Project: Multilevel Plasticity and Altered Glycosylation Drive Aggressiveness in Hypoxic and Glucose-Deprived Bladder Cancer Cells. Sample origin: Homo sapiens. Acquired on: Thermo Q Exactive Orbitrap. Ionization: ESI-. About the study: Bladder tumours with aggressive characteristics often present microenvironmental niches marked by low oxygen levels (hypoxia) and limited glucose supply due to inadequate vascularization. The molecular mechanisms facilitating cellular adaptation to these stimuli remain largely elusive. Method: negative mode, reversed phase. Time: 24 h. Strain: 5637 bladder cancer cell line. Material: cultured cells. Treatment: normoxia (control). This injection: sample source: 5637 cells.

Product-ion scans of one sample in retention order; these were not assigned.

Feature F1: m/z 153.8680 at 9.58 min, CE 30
strong (>30%): 127.025 153.868
medium (5-30%): 85.003 87.999
weak (<5%): 80.955 149.088

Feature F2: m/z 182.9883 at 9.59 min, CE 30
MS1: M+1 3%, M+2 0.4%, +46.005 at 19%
strong (>30%): 68.995 112.985

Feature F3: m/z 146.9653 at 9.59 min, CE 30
strong (>30%): 61.987

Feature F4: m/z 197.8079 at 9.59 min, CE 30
strong (>30%): 160.842 162.839 197.808
medium (5-30%): 61.987
weak (<5%): 103.976

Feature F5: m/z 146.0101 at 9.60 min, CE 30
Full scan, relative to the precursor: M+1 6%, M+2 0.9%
strong (>30%): 61.987
weak (<5%): 146.011

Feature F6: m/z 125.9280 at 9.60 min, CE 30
strong (>30%): 125.928
weak (<5%): 120.003

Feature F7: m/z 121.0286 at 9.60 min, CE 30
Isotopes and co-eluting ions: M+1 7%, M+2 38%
strong (>30%): 61.987 121.029
medium (5-30%): 51.643 93.033
weak (<5%): 92.744

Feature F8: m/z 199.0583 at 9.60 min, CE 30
strong (>30%): 61.987 162.839 164.836
medium (5-30%): 165.216
weak (<5%): 54.071 57.974 118.004 136.861 141.913

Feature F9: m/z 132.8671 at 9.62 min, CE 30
strong (>30%): 68.995 112.985 132.867
medium (5-30%): 115.920
weak (<5%): 61.987 71.012

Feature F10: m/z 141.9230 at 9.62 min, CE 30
strong (>30%): 99.925
medium (5-30%): 109.933
weak (<5%): 100.925 118.999 141.923

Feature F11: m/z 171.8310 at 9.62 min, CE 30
strong (>30%): 134.865 136.862
medium (5-30%): 127.075 127.112 154.947 165.216 171.831
weak (<5%): 51.984

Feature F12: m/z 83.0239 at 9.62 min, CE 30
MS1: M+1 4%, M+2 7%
strong (>30%): 83.024
medium (5-30%): 66.958
weak (<5%): 77.975

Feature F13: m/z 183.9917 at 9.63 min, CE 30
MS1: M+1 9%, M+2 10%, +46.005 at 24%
strong (>30%): 68.994 112.985 113.988
medium (5-30%): 61.987 69.998 89.916 90.009 114.989 116.927 152.856

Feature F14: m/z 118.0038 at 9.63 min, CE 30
strong (>30%): 66.009
medium (5-30%): 100.925 118.004

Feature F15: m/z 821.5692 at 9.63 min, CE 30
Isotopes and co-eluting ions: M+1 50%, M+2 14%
strong (>30%): 61.987
medium (5-30%): 281.252
weak (<5%): 109.916 116.929 138.918 160.930 180.009 393.117 432.907 653.172

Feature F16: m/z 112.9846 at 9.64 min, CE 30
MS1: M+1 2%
strong (>30%): 68.995
weak (<5%): 112.985

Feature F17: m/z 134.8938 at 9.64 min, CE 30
strong (>30%): 134.894
weak (<5%): 99.925 121.060

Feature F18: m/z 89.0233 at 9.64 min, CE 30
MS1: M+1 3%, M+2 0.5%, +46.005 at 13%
strong (>30%): 89.023
weak (<5%): 71.013 75.632

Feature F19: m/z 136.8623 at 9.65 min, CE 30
strong (>30%): 136.862
medium (5-30%): 66.008 80.964 93.034 99.925 101.038 108.020 109.051
weak (<5%): 70.882

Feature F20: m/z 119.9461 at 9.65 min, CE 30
strong (>30%): 61.987
weak (<5%): 56.439 56.496 58.210 63.219 79.425 92.294 109.209

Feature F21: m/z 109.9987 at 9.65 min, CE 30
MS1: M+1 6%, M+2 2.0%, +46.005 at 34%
strong (>30%): 109.999
medium (5-30%): 61.044 63.474 63.686 63.690 66.838 67.697 95.821 96.366 101.069

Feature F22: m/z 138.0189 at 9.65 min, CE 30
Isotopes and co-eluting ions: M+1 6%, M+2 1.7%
strong (>30%): 96.959 108.021 138.019
medium (5-30%): 94.947

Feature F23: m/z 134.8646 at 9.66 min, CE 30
strong (>30%): 134.865
medium (5-30%): 99.925
weak (<5%): 65.013

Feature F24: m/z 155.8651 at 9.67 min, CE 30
strong (>30%): 57.974 85.003 155.864
medium (5-30%): 108.989

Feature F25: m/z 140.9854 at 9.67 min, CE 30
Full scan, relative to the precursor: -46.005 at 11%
strong (>30%): 99.925
medium (5-30%): 68.994 109.933
weak (<5%): 57.056 72.020 89.023 115.048

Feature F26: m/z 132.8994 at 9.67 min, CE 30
strong (>30%): 68.994 112.985
medium (5-30%): 115.920 132.899
weak (<5%): 63.991 115.003

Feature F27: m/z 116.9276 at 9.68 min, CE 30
strong (>30%): 116.928
medium (5-30%): 99.925
weak (<5%): 66.008 73.028 90.009 100.925

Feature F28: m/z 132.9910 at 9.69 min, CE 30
strong (>30%): 68.995 112.985
medium (5-30%): 115.920

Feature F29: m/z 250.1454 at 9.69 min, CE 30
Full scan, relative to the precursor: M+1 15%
strong (>30%): 250.145
medium (5-30%): 68.995 112.984 185.111

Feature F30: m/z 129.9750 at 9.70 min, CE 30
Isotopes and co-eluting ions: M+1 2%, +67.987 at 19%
strong (>30%): 61.987

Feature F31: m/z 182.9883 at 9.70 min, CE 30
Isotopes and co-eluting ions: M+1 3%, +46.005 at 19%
strong (>30%): 68.995 112.985

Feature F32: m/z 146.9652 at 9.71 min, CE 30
strong (>30%): 61.987

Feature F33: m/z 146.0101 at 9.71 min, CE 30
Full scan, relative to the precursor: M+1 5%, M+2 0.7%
strong (>30%): 61.987
weak (<5%): 146.011

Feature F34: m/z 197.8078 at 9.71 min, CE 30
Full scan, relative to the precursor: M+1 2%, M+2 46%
strong (>30%): 160.842 162.839 197.808
medium (5-30%): 61.987
weak (<5%): 112.055 120.948 179.996 192.141

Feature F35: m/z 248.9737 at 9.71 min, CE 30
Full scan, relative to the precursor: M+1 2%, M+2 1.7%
strong (>30%): 248.975
medium (5-30%): 53.206 54.182 54.743 111.608 154.772 165.231 234.032

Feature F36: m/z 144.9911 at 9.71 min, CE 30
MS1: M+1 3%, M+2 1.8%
strong (>30%): 80.995 115.920
medium (5-30%): 99.080 101.060 116.920 118.014

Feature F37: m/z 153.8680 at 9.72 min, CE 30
strong (>30%): 85.003 127.025 153.868
medium (5-30%): 87.999
weak (<5%): 110.976 125.093

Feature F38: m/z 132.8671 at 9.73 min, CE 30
strong (>30%): 68.995 112.985 132.867
medium (5-30%): 115.920
weak (<5%): 115.003

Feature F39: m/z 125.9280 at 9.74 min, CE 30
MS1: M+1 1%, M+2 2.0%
strong (>30%): 125.928
weak (<5%): 84.965 85.037

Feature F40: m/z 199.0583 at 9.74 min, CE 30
strong (>30%): 61.987 162.839 164.836
weak (<5%): 51.991 52.032 96.131

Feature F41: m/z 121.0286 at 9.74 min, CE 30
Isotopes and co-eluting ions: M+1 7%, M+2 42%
strong (>30%): 61.987 121.029
medium (5-30%): 66.953 93.034

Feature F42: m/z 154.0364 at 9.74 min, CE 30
strong (>30%): 85.003 127.026
medium (5-30%): 56.075 68.994 87.999

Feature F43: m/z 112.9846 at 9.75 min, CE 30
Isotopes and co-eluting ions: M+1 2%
strong (>30%): 68.995
weak (<5%): 112.985

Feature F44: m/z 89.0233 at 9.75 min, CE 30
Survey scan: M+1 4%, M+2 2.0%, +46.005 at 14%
strong (>30%): 89.023
weak (<5%): 71.013

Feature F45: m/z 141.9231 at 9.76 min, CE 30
strong (>30%): 99.925
medium (5-30%): 109.933 141.924
weak (<5%): 100.925

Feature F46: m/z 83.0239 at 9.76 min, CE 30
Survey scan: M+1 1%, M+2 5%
strong (>30%): 83.024
weak (<5%): 60.913 66.958 75.033

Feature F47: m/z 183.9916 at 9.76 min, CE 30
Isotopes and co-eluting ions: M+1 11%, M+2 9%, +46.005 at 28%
strong (>30%): 68.995 112.985 113.988
medium (5-30%): 69.998 90.009 116.928
weak (<5%): 91.974

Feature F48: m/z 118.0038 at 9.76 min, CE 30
strong (>30%): 66.009
medium (5-30%): 100.925 118.004
weak (<5%): 63.000 90.875

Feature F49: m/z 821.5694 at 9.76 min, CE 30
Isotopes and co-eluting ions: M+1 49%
strong (>30%): 61.987
weak (<5%): 141.099 281.251 432.128

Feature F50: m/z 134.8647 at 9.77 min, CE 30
strong (>30%): 134.865
medium (5-30%): 99.925

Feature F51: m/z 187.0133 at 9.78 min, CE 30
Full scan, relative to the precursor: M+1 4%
strong (>30%): 60.801 61.987 80.756 111.550 125.097 144.008 165.235

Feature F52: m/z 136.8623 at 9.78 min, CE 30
strong (>30%): 136.862
medium (5-30%): 93.033 99.925 109.051
weak (<5%): 109.084

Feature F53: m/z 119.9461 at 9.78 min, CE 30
strong (>30%): 61.987
weak (<5%): 53.206 79.007

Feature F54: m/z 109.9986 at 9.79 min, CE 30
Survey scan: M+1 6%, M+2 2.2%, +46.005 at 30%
strong (>30%): 109.999
medium (5-30%): 50.233 57.651 62.797 65.752 68.773

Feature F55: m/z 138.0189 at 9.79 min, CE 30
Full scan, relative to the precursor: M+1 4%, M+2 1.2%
strong (>30%): 108.021 138.019
medium (5-30%): 50.986 96.959

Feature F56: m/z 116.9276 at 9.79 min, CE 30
strong (>30%): 116.928
medium (5-30%): 99.925
weak (<5%): 66.009 73.028 90.009 100.925

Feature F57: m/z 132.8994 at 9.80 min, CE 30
strong (>30%): 68.995 112.985 132.900
medium (5-30%): 115.920
weak (<5%): 106.040

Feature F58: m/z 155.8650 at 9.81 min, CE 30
strong (>30%): 57.975
medium (5-30%): 80.964 85.003 108.990 155.865
weak (<5%): 89.981

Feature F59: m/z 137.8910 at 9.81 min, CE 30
strong (>30%): 108.021 137.891
medium (5-30%): 69.097 71.966 73.985 96.959

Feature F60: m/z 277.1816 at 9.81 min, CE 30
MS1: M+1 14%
strong (>30%): 277.184
medium (5-30%): 60.915 147.081 165.134 233.191 259.958 267.935
